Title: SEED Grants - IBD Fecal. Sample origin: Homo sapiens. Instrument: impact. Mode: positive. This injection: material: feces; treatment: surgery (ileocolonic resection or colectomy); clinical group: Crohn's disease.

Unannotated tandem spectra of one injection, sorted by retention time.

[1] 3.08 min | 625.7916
393.9727 361; 475.9937 361; 477.9920 518; 478.9947 364; 535.7645 397; 540.0059 1133; 541.0093 1058; 558.0185 346; 559.0214 307; 616.7903 556; 617.2886 454; 622.0298 5156; 623.0317 10000; 624.0338 1780

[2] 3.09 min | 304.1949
70.0657 2661; 86.0966 867; 116.0724 580; 143.1167 1500; 169.1342 10000; 170.1364 1514; 197.1290 7339; 198.1342 960; 213.1214 540; 296.1991 1934

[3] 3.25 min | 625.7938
393.9718 482; 413.9766 308; 455.9870 308; 475.9901 352; 477.9913 615; 478.9895 332; 535.7596 814; 540.0076 1234; 541.0099 1068; 558.0178 461; 559.0187 446; 616.7861 1490; 617.2883 1022; 617.7891 384; 622.0291 5620; 623.0317 10000; 624.0323 1709

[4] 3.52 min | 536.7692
112.0771 1379; 414.3363 884; 415.3405 428; 527.7645 10000; 528.2661 5464; 528.7719 1954; 529.2651 955; 534.7557 2196; 535.2566 1379

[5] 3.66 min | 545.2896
111.0443 494; 133.0876 522; 393.2071 423; 520.2621 1147; 535.7627 423; 542.2783 4287; 542.7806 2717; 543.2809 1921; 543.7800 461; 545.2840 10000

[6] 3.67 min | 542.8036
89.0610 8699; 393.2114 10000; 520.2642 7313; 520.7627 9439

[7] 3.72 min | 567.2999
156.0754 276; 217.1047 311; 393.2149 301; 437.2368 387; 535.7578 297; 542.7832 365; 564.2912 3728; 564.7881 1812; 565.2928 759; 567.2988 10000

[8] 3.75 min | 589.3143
89.0615 532; 133.0853 815; 177.1133 185; 261.1314 423; 305.1553 233; 349.1943 272; 393.2098 224; 564.2887 339; 564.7905 231; 586.3046 3555; 586.8062 1844; 587.3087 1102; 587.8106 553; 589.3148 10000

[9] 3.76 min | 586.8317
121.0670 4670; 173.0773 5809; 177.1110 5029; 261.1310 8323; 349.1800 5330; 437.2376 10000; 481.2625 4790; 558.0157 7726

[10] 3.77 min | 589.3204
89.0611 467; 133.0847 900; 137.0597 414; 155.0722 540; 287.1456 360; 564.2874 291; 586.0667 295; 586.3036 3193; 586.8058 2163; 587.3101 834; 589.3134 10000

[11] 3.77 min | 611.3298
89.0603 288; 133.0850 450; 305.1664 245; 608.3176 3865; 608.8193 1737; 609.3261 996; 609.8255 338; 611.3242 10000

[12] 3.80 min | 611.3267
87.0448 256; 133.0880 375; 277.1004 214; 393.2053 254; 437.2403 231; 608.3187 3132; 608.8223 1570; 609.3231 938; 609.8209 262; 611.3254 10000

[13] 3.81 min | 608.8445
87.0456 2516; 89.0604 5325; 133.0869 10000; 177.1103 2808; 437.2367 1730; 481.2652 2539

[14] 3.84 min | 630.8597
89.0603 3197; 133.0855 10000; 177.1136 4762; 305.1623 2789; 393.2079 3843; 437.2355 3300

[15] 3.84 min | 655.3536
133.0855 839; 177.1105 776; 375.2002 304; 481.2629 367; 630.3397 378; 652.3466 2856; 652.8445 1682; 653.3463 609; 653.8480 402; 655.3527 10000

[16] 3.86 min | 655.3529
89.0603 231; 95.0489 142; 133.0858 364; 155.0693 189; 177.1148 175; 207.0628 137; 261.1294 205; 349.1803 175; 437.2364 322; 481.2638 155; 525.2825 137; 630.8256 148; 652.3409 3130; 652.8425 1637; 653.3456 1008; 653.8434 443; 655.3510 10000

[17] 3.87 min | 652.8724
89.0592 10000; 133.0866 9737; 261.1314 5497; 287.1500 4291; 305.1536 4083; 393.2090 8744; 437.2360 8013; 438.2494 6074; 481.2649 6439; 525.2882 4134; 630.3264 4346; 630.8290 3977

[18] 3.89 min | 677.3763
89.0608 1830; 133.0837 2801; 349.1865 1912; 393.2087 1003; 437.2288 1406; 481.2663 1519; 674.3533 10000; 674.8573 7910; 675.3558 3361

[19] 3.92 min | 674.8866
89.0588 8854; 111.0426 4061; 133.0861 10000

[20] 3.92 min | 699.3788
89.0584 311; 133.0879 516; 177.1086 291; 437.2344 297; 525.2889 239; 644.0109 300; 696.3656 2078; 696.8705 2279; 697.3620 772; 697.8780 352; 699.3784 10000

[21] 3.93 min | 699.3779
89.0596 209; 133.0865 471; 393.2077 251; 437.2363 226; 481.2606 341; 569.3193 218; 644.0060 270; 696.3691 2566; 696.8682 1487; 697.3730 1121; 697.8672 383; 699.3774 10000

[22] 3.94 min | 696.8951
133.0859 10000; 622.0225 3901

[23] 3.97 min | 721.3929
133.0843 533; 349.1857 529; 481.2625 324; 718.3846 2198; 718.8863 1816; 719.3852 1449; 719.8876 430; 721.3924 10000

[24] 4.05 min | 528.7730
161.1329 1008; 457.2022 615; 519.7675 1407; 520.2599 883; 528.7723 10000

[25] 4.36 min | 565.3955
319.2401 545; 470.2892 695; 565.3992 10000

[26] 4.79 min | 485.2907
135.1203 939; 158.0788 1102; 173.1349 821; 199.1472 1242; 211.1517 897; 213.1669 1317; 225.1592 864; 229.1576 1102; 243.1765 1306; 299.1405 2268; 300.1446 1047; 319.2445 1350; 320.2456 1577; 337.2505 4849; 338.2563 2084; 343.0943 2159; 412.2854 10000; 413.2756 4092; 414.2733 886; 430.2938 1847; 470.2897 2927; 471.2934 1252

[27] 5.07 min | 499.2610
204.1012 768; 232.1301 814; 233.1127 521; 233.1395 1530; 238.0868 794; 425.2196 540; 499.2583 10000

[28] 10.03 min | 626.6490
190.9024 572; 332.9573 319; 393.9714 462; 394.9754 302; 475.9942 335; 477.9922 361; 478.9937 581; 540.0110 414; 541.0101 1249; 542.0103 767; 559.0202 753; 560.0191 344; 622.0275 547; 623.0336 10000; 624.0343 6309; 625.0389 637

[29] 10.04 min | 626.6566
190.9007 898; 331.9566 468; 414.9728 302; 456.9935 401; 477.0049 420; 477.9901 729; 479.9893 306; 539.9954 582; 541.0097 1790; 542.0131 1174; 559.0187 696; 560.0236 390; 622.0283 847; 623.0321 10000; 624.0329 7925; 625.0404 1399

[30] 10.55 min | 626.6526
190.9032 617; 289.9433 440; 393.9772 330; 414.9668 333; 415.9677 307; 416.9679 384; 475.9927 317; 477.9941 540; 478.9910 474; 479.9869 310; 540.0012 474; 541.0129 1698; 542.0126 996; 559.0239 804; 560.0235 412; 622.0286 653; 623.0297 10000; 624.0338 7666; 625.0375 1068

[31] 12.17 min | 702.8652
90.9782 462; 158.9636 2350; 226.9522 10000; 227.9568 370; 294.9378 578; 362.9281 1166; 430.9146 782
